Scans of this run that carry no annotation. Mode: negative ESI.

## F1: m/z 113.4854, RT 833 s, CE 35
68.9955;100
69.9989;1

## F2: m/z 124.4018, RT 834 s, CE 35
96.9597;100

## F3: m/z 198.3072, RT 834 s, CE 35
61.9881;4
74.0245;4
107.9065;1
123.9016;3
137.0967;2
141.9122;2
153.8995;3
155.1074;4
160.8416;38
162.8386;100
163.8391;2

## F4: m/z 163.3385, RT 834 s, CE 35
118.9921;100
120.0450;40
136.0397;29

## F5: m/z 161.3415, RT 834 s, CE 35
57.0344;100
59.0137;83
99.0448;90
101.0242;48

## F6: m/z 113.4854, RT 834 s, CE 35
68.9955;100
69.9988;1

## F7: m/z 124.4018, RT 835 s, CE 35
96.9598;100

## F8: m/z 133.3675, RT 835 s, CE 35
62.0093;37
100.9334;22
115.9204;100

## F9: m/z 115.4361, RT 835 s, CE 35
68.9956;45
71.0136;34
74.0244;92
89.0142;100
99.9254;42

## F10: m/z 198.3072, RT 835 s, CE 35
61.9882;4
74.0244;4
107.9069;1
123.9016;4
137.0968;2
141.9121;3
153.8997;4
155.1070;4
160.8416;37
162.8386;100
163.8391;1

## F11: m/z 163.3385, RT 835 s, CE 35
118.9921;100
119.0501;12
120.0449;31

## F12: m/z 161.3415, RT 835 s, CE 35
57.0344;62
59.0136;61
73.0290;42
99.0448;100
117.9147;37
125.8729;39

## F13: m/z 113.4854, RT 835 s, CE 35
68.9955;100
69.9988;1

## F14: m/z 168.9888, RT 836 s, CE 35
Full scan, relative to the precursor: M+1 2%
43.0042;2
55.0066;3
85.0292;22
124.8854;25
126.0096;3
126.8808;8
134.8646;3
149.9006;2
159.1165;2
167.1511;2
168.9888;100

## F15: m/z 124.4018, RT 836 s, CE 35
96.9598;100

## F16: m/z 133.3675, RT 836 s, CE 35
62.0093;31
87.0449;27
100.9331;27
115.9203;100

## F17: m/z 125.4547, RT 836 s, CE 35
55.0300;2
96.9598;100

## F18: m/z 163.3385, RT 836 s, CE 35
87.0547;11
118.9921;100
120.0452;23
141.8185;11

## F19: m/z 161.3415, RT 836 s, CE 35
57.0344;82
59.0136;100
99.0449;73
101.0240;66
125.8733;45
147.9236;52

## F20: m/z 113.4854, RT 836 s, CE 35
68.9955;100

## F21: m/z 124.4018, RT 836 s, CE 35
96.9598;100

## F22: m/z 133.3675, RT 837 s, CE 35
62.0093;24
87.0448;16
115.9204;100

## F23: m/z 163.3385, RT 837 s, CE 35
95.1156;12
118.9922;100
120.0451;42
124.8976;12
136.0400;12

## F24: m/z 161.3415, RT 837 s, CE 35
57.0344;61
59.0138;65
73.0294;37
99.0449;100
101.0241;34
129.9357;34

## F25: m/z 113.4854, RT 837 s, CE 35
68.9955;100
69.9988;1

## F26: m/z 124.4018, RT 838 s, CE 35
96.9597;100

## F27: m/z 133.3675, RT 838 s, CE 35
62.0094;35
87.0448;24
100.9333;23
115.9204;100

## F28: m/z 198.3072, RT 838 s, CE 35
61.9882;3
74.0245;5
123.9018;3
137.0967;2
141.9124;2
153.8996;3
155.1071;3
160.8416;38
162.8386;100
163.8389;2

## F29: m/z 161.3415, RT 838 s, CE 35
57.0344;76
59.0136;55
73.0292;46
99.0448;100
101.0238;53
125.8732;40

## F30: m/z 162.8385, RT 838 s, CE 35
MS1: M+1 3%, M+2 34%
52.0553;1
118.9922;5
119.0502;1
120.0453;3
128.0653;1
131.1765;1
136.0401;1
162.8386;100

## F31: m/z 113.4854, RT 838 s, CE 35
68.9955;100

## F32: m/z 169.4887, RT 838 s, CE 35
68.0921;6
85.0292;80
124.8854;100
125.8838;9
126.8807;29
134.8648;17

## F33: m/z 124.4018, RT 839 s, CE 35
96.9597;100

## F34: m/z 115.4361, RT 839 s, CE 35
74.0246;43
89.0143;100
99.9255;53

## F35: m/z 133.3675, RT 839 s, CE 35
62.0094;31
100.9331;22
115.9203;100

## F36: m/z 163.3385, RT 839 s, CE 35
118.9922;100
120.0451;41
134.8687;11
136.0401;20

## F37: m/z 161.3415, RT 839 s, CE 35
57.0344;55
73.0294;46
85.0291;48
99.0448;100
101.0241;37
117.9151;35
125.8730;42
137.8220;41
141.0793;37

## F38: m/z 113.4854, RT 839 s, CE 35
68.9956;100

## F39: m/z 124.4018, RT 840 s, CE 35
96.9598;100

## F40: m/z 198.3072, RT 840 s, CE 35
61.9881;5
74.0245;5
103.9765;1
107.9066;2
123.9016;3
137.0970;1
141.9122;3
153.8997;4
155.1076;4
160.8416;36
162.8386;100
163.8388;1

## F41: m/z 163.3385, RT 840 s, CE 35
61.0915;12
118.9922;100
119.0499;12
120.0452;27

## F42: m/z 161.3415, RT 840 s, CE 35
59.0136;100
85.0289;69
99.0448;92
101.0238;67
125.8728;78

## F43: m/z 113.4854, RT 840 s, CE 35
68.9955;100
69.9988;1

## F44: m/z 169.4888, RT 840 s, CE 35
85.0291;70
123.8755;11
124.8853;100
125.8839;12
126.8806;23
134.8650;20

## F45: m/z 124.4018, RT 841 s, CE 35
96.9598;100

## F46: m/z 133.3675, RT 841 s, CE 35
62.0093;35
100.9332;26
115.9203;100

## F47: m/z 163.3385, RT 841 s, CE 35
118.9921;100
119.0498;15
120.0452;48
136.0400;19

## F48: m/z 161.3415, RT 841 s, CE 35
57.0344;76
59.0136;78
73.0293;46
99.0448;100
101.0242;66
125.8727;42

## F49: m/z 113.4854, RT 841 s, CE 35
68.9955;100
69.9988;1

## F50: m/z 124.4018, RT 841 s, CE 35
96.9598;100

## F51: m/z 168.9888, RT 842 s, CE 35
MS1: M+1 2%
41.9985;5
47.9239;2
85.0291;24
123.8753;3
124.8853;37
125.8837;5
126.8808;6
134.8649;3
168.9889;100

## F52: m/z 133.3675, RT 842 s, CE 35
62.0094;27
100.9332;23
115.9203;100

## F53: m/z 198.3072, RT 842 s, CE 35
61.9881;4
74.0244;4
123.9018;2
137.0969;1
141.9120;3
153.8997;3
155.1071;3
160.8416;37
162.8385;100
163.8389;2

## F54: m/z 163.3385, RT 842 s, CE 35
118.9922;100
120.0452;44
127.8702;16
136.0398;13

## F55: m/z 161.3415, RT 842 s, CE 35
59.0137;77
85.0291;74
92.9274;38
99.0449;100
125.8731;37

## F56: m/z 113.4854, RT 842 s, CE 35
68.9955;100

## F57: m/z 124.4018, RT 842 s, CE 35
96.9597;100

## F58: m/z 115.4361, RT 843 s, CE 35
74.0245;71
89.0143;100

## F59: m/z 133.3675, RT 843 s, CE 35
62.0093;29
115.9204;100

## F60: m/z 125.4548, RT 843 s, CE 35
55.0300;2
96.9598;100
97.9592;1

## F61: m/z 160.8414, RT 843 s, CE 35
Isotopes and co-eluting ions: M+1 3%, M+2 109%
57.0345;2
59.0135;1
73.0296;1
86.8901;1
89.0244;1
99.0448;2
101.0241;1
125.8726;1
131.0342;1
160.8416;100

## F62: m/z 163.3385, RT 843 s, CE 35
118.9922;100
120.0452;36
127.8700;9
129.0814;8
136.0403;11

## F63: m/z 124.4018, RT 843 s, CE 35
96.9597;100

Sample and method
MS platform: Thermo Orbitrap Exploris 480
Run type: pooled QC
Sample: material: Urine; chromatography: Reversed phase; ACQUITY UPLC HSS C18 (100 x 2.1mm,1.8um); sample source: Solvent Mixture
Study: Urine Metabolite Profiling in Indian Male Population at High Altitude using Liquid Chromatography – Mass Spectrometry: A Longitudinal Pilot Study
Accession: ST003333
